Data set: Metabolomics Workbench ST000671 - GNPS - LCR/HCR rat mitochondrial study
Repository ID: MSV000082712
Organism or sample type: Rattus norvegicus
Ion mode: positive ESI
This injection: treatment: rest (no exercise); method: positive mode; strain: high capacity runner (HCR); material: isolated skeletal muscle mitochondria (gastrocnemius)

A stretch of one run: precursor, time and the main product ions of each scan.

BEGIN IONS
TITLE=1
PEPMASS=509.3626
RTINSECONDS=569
509.3560 999
325.2858 31
197.0814 369
151.0757 21
145.1091 21
END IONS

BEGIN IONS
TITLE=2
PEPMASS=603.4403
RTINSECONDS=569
603.4434 999
585.4286 13
571.4366 13
251.1280 33
237.1144 41
203.1756 23
197.0844 155
109.1020 17
END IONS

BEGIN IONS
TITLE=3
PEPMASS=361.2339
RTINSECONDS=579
361.2360 999
344.1543 33
342.9779 29
326.1178 56
301.0518 61
300.9604 122
282.8700 30
257.0018 34
240.9861 306
240.9190 61
181.0808 37
163.0681 57
128.9522 42
98.9736 35
END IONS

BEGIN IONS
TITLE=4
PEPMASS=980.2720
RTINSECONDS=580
980.2726 999
963.7292 210
962.8317 31
944.8126 25
655.4761 35
503.1104 68
429.0894 114
415.0422 17
355.0672 57
341.0155 38
295.1062 25
281.0517 72
221.0801 32
207.0363 19
END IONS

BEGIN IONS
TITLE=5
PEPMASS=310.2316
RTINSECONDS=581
293.1821 977
292.9603 130
292.1974 260
268.1573 498
251.1336 241
250.1801 120
227.1792 459
226.1472 229
209.0916 220
206.1205 218
181.0817 614
127.0785 129
125.0345 340
88.1119 999
END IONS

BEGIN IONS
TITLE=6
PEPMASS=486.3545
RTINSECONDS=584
409.1738 431
88.1110 999
END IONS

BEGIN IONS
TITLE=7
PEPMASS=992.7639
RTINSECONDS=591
992.7752 999
975.4901 97
957.6179 257
932.6425 222
911.5071 125
897.4950 125
872.5021 92
849.6880 121
780.5352 116
651.5307 418
649.5238 79
647.5051 238
603.5338 77
299.1921 72
END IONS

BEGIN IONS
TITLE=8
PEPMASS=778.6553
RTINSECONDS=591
778.6468 332
761.6349 89
743.6108 999
731.5969 66
725.6259 141
725.5891 65
637.5595 102
637.5203 82
579.5227 58
489.3233 54
473.3249 329
461.2979 113
387.2905 230
221.0464 270
END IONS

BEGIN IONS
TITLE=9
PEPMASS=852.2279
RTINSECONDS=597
852.2385 999
764.6031 121
612.9054 108
612.8674 433
611.8646 991
549.7679 307
548.7759 716
547.7908 205
547.7527 51
547.4803 358
101.1139 44
END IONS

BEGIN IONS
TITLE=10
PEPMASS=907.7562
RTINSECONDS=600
907.7638 999
890.7217 38
849.7008 37
825.6833 74
806.5494 109
638.5318 130
634.5471 129
630.5571 129
624.5058 32
END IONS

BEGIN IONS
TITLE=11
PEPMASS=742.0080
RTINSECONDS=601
742.0056 999
659.9297 124
577.8497 195
576.8317 33
440.3836 10
END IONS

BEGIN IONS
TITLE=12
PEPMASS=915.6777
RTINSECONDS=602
915.6881 999
830.5792 29
END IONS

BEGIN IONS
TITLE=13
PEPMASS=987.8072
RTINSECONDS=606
987.8086 999
929.7371 17
927.7321 22
927.6794 59
902.7211 293
826.6882 29
825.6937 39
659.5281 28
59.0611 46
END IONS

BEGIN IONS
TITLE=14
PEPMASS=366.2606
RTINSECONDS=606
286.9002 138
279.1026 574
279.0912 999
201.0502 77
201.0447 154
88.1212 51
88.1120 385
END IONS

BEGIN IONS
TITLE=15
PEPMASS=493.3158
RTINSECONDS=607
493.3116 999
103.1346 72
102.1280 426
60.0856 14
END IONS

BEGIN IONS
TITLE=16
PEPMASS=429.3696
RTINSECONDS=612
165.0984 542
165.0871 361
103.1309 999
102.1229 284
END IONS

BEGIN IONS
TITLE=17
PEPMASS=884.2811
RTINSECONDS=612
884.2772 999
878.7354 356
625.5251 26
613.9092 89
612.8875 19
612.8621 38
611.8862 75
611.8605 57
611.5134 140
581.8301 86
580.8239 292
579.8312 352
579.8109 230
END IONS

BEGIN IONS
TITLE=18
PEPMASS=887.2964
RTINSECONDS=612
887.2986 999
869.7650 30
614.8929 279
614.8664 17
613.9018 120
613.8821 60
601.5020 17
589.5189 75
589.4968 17
587.5010 25
583.8597 25
582.8348 451
581.8348 303
551.5033 24
END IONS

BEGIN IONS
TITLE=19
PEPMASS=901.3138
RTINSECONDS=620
901.3140 139
883.7665 216
627.5280 165
626.5218 97
604.5387 103
603.5309 528
602.5352 60
602.5121 118
601.5168 999
599.5095 84
596.8494 69
579.5278 143
578.5231 168
577.5115 87
END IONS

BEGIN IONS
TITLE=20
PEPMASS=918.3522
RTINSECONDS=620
918.3506 929
614.8937 106
613.8907 999
612.8848 108
END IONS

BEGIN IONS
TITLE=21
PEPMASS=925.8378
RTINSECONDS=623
908.7760 863
652.5342 486
651.5303 228
628.5370 162
626.5210 742
625.5156 383
624.4999 186
623.5034 111
604.5353 999
603.5331 592
578.5193 588
577.5182 393
339.2878 109
287.2365 92
END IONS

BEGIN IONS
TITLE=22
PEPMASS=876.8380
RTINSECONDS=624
859.7590 211
605.5375 63
604.5344 43
603.5248 853
602.5195 629
601.5142 169
579.5242 679
578.5217 685
577.5111 999
576.5051 718
575.5009 230
574.4876 41
END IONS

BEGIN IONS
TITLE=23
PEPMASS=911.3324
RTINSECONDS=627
905.7414 77
613.8846 85
612.8860 191
611.8741 404
610.8737 493
609.8661 677
608.8641 893
607.8519 999
606.8475 669
604.8201 46
END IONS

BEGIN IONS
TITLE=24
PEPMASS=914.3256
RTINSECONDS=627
914.3285 999
626.5240 10
613.8895 48
612.8853 132
611.8795 190
610.8716 314
609.8644 265
608.8619 35
END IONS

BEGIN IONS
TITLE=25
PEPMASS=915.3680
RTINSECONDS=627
614.8934 37
613.8898 204
612.8839 661
611.8771 999
610.8720 991
609.8642 89
END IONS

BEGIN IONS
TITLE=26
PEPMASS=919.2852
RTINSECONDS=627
919.2728 124
615.8980 64
614.8940 999
613.8903 658
612.8795 54
END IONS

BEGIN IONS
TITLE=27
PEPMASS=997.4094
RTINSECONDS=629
997.4094 999
924.3367 14
102.1267 13
100.1129 53
88.1144 33
END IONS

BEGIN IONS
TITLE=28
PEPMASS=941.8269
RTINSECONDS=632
941.8172 410
883.7716 43
881.7760 30
856.7443 999
855.7340 33
END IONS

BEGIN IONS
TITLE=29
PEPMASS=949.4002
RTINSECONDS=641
949.4006 999
907.7829 11
645.9382 188
644.9391 370
643.9431 16
613.9109 43
613.8765 64
612.8850 169
611.8860 12
88.1125 14
END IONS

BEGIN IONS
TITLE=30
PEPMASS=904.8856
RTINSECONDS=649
887.8019 40
631.5643 93
607.5636 177
605.5479 999
603.5323 882
577.5163 69
END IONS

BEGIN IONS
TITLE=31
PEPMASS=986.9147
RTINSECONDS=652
926.7106 463
873.7975 999
872.7800 449
277.2234 169
138.0919 179
136.0464 552
END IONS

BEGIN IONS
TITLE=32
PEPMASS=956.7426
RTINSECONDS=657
956.7375 525
939.8340 307
939.7798 54
896.8005 56
871.7717 999
657.5764 36
655.5660 272
635.5984 36
627.5325 59
607.5530 163
599.5001 35
341.3035 54
END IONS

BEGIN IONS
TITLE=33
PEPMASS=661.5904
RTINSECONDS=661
661.5952 999
659.8641 31
644.3911 61
88.1121 28
END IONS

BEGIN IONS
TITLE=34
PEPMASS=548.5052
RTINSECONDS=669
548.5026 999
475.4224 790
419.3512 541
313.2379 40
267.1261 111
167.0682 117
149.0718 138
149.0602 175
107.0535 246
102.1297 320
88.1121 283
END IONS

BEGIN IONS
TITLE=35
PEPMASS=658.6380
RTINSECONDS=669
658.6368 386
623.4324 170
593.3577 498
459.2795 109
385.2337 33
371.3548 869
370.3550 999
369.3613 218
369.3470 273
274.2549 85
204.1706 73
147.1206 83
88.1107 64
END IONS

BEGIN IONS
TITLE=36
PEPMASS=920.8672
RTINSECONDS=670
920.8741 999
677.6477 133
675.6452 27
663.6151 79
661.6293 22
661.5991 131
649.6381 26
649.6169 403
647.6141 39
647.5861 52
614.8860 38
535.4882 47
535.4697 59
521.4446 167
END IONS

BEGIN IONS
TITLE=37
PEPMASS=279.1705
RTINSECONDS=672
219.0893 335
219.0551 318
219.0190 40
218.9394 43
205.0847 62
201.0444 330
173.0496 43
159.0322 915
158.9959 701
158.0141 41
149.0222 320
98.9753 999
END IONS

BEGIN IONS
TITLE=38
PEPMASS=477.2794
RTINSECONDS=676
477.2839 999
458.7946 35
441.0215 35
440.8777 26
432.9653 43
416.9914 51
416.9214 42
398.9658 33
356.9146 35
269.1348 41
269.0343 75
263.0175 47
254.9036 33
88.1137 41
END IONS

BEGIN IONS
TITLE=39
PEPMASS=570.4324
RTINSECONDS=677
570.4365 999
552.3203 36
535.3271 14
535.1590 21
535.1345 14
510.1631 7
471.3401 20
471.3049 26
450.1150 48
450.0222 13
445.0001 13
365.2274 23
100.1107 44
88.1105 7
END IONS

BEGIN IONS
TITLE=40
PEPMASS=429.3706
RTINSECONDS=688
429.3697 999
272.1625 105
165.0918 140
103.1302 88
102.1285 147
88.1146 94
END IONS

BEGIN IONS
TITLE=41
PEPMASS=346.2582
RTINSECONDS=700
329.0039 999
263.9822 52
260.9794 30
252.9965 225
250.9994 117
241.9485 64
203.0494 45
176.9881 131
174.9914 201
98.9840 478
END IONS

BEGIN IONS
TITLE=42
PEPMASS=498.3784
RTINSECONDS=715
498.3801 999
438.0286 54
415.2805 35
413.2867 52
413.2663 251
413.1906 52
413.1075 52
411.2649 52
394.0258 118
372.9759 486
344.9420 142
328.9364 139
316.9104 61
88.1136 168
END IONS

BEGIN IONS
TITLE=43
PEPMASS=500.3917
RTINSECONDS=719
500.3888 999
415.2772 71
374.9618 17
371.2431 17
102.1286 137
100.1105 26
88.1106 16
END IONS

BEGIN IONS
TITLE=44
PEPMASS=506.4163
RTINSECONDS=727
116.1431 999
102.1291 76
88.1125 400
END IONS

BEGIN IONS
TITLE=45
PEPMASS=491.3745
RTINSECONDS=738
102.1238 97
101.1154 315
100.1119 999
END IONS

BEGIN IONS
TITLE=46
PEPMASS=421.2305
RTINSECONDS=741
360.9388 144
342.9323 772
338.9696 999
298.8908 44
256.9977 405
256.9655 405
180.9737 102
END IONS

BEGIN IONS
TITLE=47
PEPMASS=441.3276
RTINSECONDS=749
441.3278 999
380.9445 195
354.2013 126
321.0433 135
276.9465 56
261.0302 81
88.1161 16
88.1088 47
59.0620 77
END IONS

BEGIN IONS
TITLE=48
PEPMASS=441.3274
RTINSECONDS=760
422.9684 318
261.0336 999
201.0099 438
170.9939 404
102.1297 938
88.1134 290
88.1068 145
END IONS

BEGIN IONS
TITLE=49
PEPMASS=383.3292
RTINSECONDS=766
383.3308 999
365.2136 21
339.0107 25
323.2197 24
322.9897 110
322.9562 32
301.2140 43
301.1377 35
271.1542 84
262.9412 22
257.0024 45
256.9641 32
121.0975 22
88.1094 22
END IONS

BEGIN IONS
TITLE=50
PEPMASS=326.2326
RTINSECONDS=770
265.9913 129
265.9570 450
240.9759 184
107.9676 225
88.1122 999
END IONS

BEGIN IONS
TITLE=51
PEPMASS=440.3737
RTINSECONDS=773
440.3727 999
355.1330 27
259.9488 46
259.9375 218
102.1274 259
100.1102 71
88.1134 160
END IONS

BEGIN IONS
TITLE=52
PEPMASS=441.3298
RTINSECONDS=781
441.3289 999
380.9532 177
362.9911 173
261.0293 55
243.0166 71
88.1106 85
END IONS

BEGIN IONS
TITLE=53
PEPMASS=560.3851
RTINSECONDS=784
277.2124 999
231.9793 609
88.1106 375
END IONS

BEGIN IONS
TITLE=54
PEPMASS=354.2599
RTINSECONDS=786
354.2645 999
319.2350 178
271.9766 75
271.9644 30
268.9962 119
252.1686 29
251.9743 58
225.1136 14
207.1031 72
186.9971 25
107.9666 85
102.0910 18
88.1125 298
END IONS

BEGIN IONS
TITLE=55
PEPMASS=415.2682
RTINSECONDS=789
415.2712 999
397.9325 42
379.9183 41
354.9423 49
354.9011 10
294.9167 27
119.0838 11
89.1180 44
88.1139 147
END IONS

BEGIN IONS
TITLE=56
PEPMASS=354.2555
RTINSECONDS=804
354.2595 999
293.9535 73
271.9747 105
251.9677 51
225.1098 72
207.1019 107
186.9968 131
127.0863 12
107.9661 94
104.9927 33
88.1122 364
END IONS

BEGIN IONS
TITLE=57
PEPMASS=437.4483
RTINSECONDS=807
437.4425 999
377.2172 192
377.1986 704
256.9632 528
149.0260 121
88.1129 587
END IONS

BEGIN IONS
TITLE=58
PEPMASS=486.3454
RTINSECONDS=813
425.9895 133
88.1137 999
END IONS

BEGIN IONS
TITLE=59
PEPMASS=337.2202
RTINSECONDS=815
293.0496 93
279.1008 137
278.9487 91
276.9991 136
276.9503 999
276.8840 45
254.1842 130
254.1538 218
232.9773 83
200.9227 39
186.9990 75
128.9470 93
END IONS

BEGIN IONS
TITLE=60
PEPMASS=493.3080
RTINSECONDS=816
493.3138 999
372.9359 34
372.9056 17
103.1319 100
102.1279 458
END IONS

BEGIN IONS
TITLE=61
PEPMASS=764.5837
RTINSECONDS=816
747.5256 71
729.5942 30
623.5089 474
623.4833 102
579.5324 999
184.0714 56
102.1277 250
88.1153 40
END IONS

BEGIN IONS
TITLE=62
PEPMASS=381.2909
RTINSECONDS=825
381.2933 999
362.9899 77
320.9943 24
320.9437 615
260.9558 304
260.9456 87
260.9089 65
102.1299 190
98.9748 27
END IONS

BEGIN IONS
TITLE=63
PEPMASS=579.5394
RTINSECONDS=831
579.5339 999
102.1252 10
END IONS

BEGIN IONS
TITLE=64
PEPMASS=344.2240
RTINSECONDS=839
327.2028 339
327.0770 999
327.0081 842
250.9997 341
215.0233 79
174.9905 285
98.9834 368
END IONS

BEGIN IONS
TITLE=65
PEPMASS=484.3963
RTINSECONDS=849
484.3971 999
399.1777 73
271.1555 36
259.9754 12
102.1274 202
88.1151 41
END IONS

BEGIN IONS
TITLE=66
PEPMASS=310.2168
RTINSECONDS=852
293.1695 999
267.1415 318
266.0089 476
265.9944 397
249.9928 615
209.1572 562
209.1245 281
192.0217 270
191.1563 538
181.0900 393
167.0853 503
155.1151 242
107.9720 707
88.1153 639
END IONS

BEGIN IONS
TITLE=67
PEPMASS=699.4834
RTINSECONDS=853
699.4932 999
669.3698 6
639.2293 5
639.1554 11
601.5174 155
579.5393 145
309.1459 6
253.2562 7
END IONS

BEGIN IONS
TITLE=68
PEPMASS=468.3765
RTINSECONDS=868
451.3591 188
451.3509 151
408.0342 36
283.1768 999
227.1210 107
133.0883 41
END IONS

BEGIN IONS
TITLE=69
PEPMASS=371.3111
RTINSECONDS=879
267.0075 316
129.0536 220
102.1260 98
88.1119 999
59.0624 669
END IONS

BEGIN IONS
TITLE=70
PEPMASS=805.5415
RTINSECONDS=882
805.5522 999
415.2686 161
414.2668 339
413.2638 111
END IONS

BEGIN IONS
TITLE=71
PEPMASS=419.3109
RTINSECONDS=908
419.3115 999
358.9502 713
340.9434 411
314.9727 365
314.9451 30
298.9378 178
298.8902 89
275.1660 57
232.9701 314
149.0222 282
128.9555 39
104.9932 35
89.1173 57
88.1128 265
END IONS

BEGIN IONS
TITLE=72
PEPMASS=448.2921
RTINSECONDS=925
448.2902 999
413.2809 82
387.9495 79
387.9008 119
378.9218 117
366.1093 77
327.9529 36
88.1122 160
END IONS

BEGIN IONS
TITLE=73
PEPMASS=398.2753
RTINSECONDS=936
353.9806 364
338.9639 534
337.9789 533
320.9415 173
269.0294 635
105.0279 397
88.1209 182
88.1134 999
END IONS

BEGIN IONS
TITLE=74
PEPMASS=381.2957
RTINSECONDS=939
381.2953 999
320.9472 268
320.9272 82
280.0991 58
260.9554 464
238.9263 71
103.1340 35
102.1306 93
END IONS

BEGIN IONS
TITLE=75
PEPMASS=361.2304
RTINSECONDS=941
361.2338 999
342.9280 11
301.0707 16
301.0429 24
301.0188 22
300.8829 32
278.9543 26
256.9969 60
240.9847 207
240.9275 14
180.9802 25
164.0754 40
163.0700 40
128.9526 25
END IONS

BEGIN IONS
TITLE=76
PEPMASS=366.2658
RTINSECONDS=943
349.2901 37
348.9874 43
279.0911 999
263.0170 56
223.1085 34
204.0601 41
203.0480 37
201.0454 134
100.1147 30
88.1129 279
END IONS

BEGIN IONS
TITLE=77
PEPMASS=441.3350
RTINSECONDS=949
441.3362 999
380.9613 201
362.9963 196
321.0466 184
261.0268 249
243.0186 80
201.0014 73
182.9924 70
88.1129 145
59.0616 79
END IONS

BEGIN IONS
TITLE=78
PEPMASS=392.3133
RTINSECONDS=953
331.9556 35
314.9270 42
280.1626 102
279.1583 60
271.9397 82
262.1505 30
168.0369 80
167.0331 158
150.0260 482
149.0226 999
71.0871 30
END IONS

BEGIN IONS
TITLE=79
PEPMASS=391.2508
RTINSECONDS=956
279.1587 150
261.1481 43
167.0334 167
149.0229 999
113.1321 40
71.0870 31
END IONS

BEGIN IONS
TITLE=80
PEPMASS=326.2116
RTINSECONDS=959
265.9550 461
107.9670 346
88.1137 999
END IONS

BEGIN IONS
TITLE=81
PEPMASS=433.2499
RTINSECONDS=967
433.2534 999
389.0592 64
388.9514 27
372.8911 81
351.0858 35
347.9676 121
345.0542 172
328.9139 42
312.9265 41
294.8647 44
268.9883 42
263.0474 165
262.9850 120
220.9994 28
END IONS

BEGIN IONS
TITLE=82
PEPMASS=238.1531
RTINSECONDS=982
238.1539 999
221.1467 222
196.1441 174
88.1126 491
84.0829 23
END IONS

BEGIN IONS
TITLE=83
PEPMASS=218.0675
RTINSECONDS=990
218.0703 40
158.0119 999
98.9743 327
END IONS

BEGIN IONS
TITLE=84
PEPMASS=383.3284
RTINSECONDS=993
383.3309 999
339.0003 114
323.2296 61
323.0205 17
322.9905 158
322.9655 11
301.2191 27
301.2075 27
271.1573 107
198.9588 22
165.0897 20
154.9322 15
88.1120 30
59.0622 12
END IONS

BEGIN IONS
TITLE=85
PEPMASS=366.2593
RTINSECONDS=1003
279.0938 999
201.0452 104
100.1123 48
88.1131 357
END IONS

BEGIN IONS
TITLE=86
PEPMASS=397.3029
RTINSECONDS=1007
339.1496 251
338.9638 200
336.9696 999
292.9899 47
276.9454 815
258.9366 153
256.9693 174
232.9622 187
232.9500 125
216.9478 160
155.0331 34
128.9511 93
88.1106 102
59.0633 105
END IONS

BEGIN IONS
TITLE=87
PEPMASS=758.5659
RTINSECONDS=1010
758.5667 999
184.0730 163
END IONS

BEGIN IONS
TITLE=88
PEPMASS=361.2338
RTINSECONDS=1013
361.2320 999
342.9347 25
326.1125 24
301.2103 31
301.0412 104
301.0042 31
300.9295 23
300.8831 31
278.9557 60
257.0029 50
240.9862 297
180.9781 24
163.0766 17
128.9524 56
END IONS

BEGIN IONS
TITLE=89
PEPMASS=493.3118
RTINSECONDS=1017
493.3133 999
491.7582 15
491.7488 25
372.9681 32
103.1315 94
102.1286 486
END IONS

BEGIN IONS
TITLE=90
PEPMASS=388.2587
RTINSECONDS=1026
388.2558 999
371.3140 586
371.2277 893
220.9713 65
177.1102 77
88.1136 54
END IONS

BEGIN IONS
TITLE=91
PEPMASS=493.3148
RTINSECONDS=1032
493.3137 999
103.1313 110
102.1279 477
END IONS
